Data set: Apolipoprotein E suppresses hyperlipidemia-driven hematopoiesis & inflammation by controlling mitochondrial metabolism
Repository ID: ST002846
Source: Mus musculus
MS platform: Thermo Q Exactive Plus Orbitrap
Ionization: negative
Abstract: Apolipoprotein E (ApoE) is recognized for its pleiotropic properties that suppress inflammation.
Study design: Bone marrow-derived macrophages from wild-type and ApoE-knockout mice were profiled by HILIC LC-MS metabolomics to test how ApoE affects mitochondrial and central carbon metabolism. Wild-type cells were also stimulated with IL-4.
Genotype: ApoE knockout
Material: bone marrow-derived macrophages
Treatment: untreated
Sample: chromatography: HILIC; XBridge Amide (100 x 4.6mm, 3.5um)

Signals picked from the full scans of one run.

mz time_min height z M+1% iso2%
158.9951 6.43 9.6e4 - - -
163.0614 6.43 9.3e4 - - -
233.0668 6.43 8.7e4 - - -
141.0245 6.43 8.1e4 - - -
283.0288 6.43 7.8e4 - - -
141.0624 6.43 7.6e4 - - -
188.0567 6.43 7.2e4 - - -
251.0691 6.43 6.3e4 - - -
140.9730 6.43 5.9e4 - - -
121.0140 6.43 5.5e4 - - -
329.1977 6.43 5.3e4 - - -
336.9716 6.43 4.9e4 - - -
256.0595 6.43 4.6e4 - - -
303.0214 6.43 4.6e4 - - -
155.8743 6.43 4.6e4 - - -
141.0785 6.43 4.5e4 - - -
273.0383 6.43 4.2e4 - - -
114.9208 6.43 3.3e4 - - -
175.0978 6.46 7.9e5 - - -
241.0306 6.46 7.9e5 1 6 42
158.9891 6.46 7.2e5 - - -
223.0201 6.46 4.2e5 - - -
135.9711 6.46 3.2e5 - - -
225.0438 6.46 1.3e5 - - -
122.9856 6.46 9.6e4 - - -
323.1174 6.46 9.2e4 - - -
293.0284 6.46 8.7e4 - - -
191.0564 6.46 8.5e4 - - -
331.0439 6.46 8.4e4 - - -
92.9749 6.46 6.8e4 - - -
206.0405 6.46 6.7e4 - - -
225.0650 6.46 6.1e4 - - -
191.1079 6.46 5.8e4 - - -
221.1031 6.46 5.7e4 - - -
326.1111 6.46 5.1e4 - - -
71.0503 6.46 4.8e4 - - -
96.9765 6.46 4.7e4 - - -
184.9860 6.46 4.6e4 - - -
373.1095 6.46 4.3e4 - - -
277.0073 6.48 9.5e5 - - -
